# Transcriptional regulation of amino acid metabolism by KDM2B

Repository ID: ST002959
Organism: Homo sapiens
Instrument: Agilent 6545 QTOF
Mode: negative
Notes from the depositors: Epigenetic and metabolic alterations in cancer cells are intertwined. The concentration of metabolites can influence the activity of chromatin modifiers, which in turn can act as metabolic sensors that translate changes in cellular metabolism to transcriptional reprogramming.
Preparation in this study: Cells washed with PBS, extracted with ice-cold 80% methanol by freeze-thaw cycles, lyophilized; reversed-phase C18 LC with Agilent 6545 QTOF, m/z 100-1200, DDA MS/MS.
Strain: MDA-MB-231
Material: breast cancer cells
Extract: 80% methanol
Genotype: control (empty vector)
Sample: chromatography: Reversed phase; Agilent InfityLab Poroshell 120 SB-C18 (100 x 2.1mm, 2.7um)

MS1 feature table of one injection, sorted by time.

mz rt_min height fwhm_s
176.0361 1.38 1.1e5 4
655.0685 1.38 6.8e4 8
407.0316 1.38 5.7e4 4
477.4085 1.38 5.2e4 4
308.9779 1.38 4.0e4 3
249.9923 1.38 3.8e4 3
589.0044 1.39 3.4e5 3
566.0515 1.39 2.5e5 16
656.0761 1.39 1.3e5 6
162.9770 1.39 1.1e5 7
357.1042 1.39 9.5e4 4
418.1125 1.39 8.1e4 6
470.9828 1.39 6.7e4 19
119.9457 1.39 6.6e4 5
238.9311 1.39 6.5e4 4
435.5624 1.39 4.4e4 3
622.0693 1.39 4.3e4 7
539.1395 1.39 3.9e4 4
538.9620 1.40 2.6e5 3
162.0397 1.40 1.9e5 3
247.0934 1.40 1.6e5 5
528.4721 1.40 9.4e4 2
601.0087 1.40 8.1e4 4
681.8403 1.40 5.9e4 8
156.0057 1.40 3.9e4 5
189.0203 1.41 3.4e5 3
380.0036 1.41 1.7e5 3
158.0132 1.41 1.6e5 4
420.0233 1.41 1.2e5 3
326.0650 1.41 1.0e5 3
219.0311 1.41 9.4e4 2
573.9505 1.41 9.1e4 4
188.0241 1.41 7.9e4 3
897.0144 1.42 3.5e5 3
477.9851 1.42 3.1e5 3
517.9667 1.42 2.6e5 3
243.0274 1.42 2.5e5 4
515.9913 1.42 2.2e5 3
616.0244 1.42 2.1e5 4
456.0763 1.42 2.1e5 5
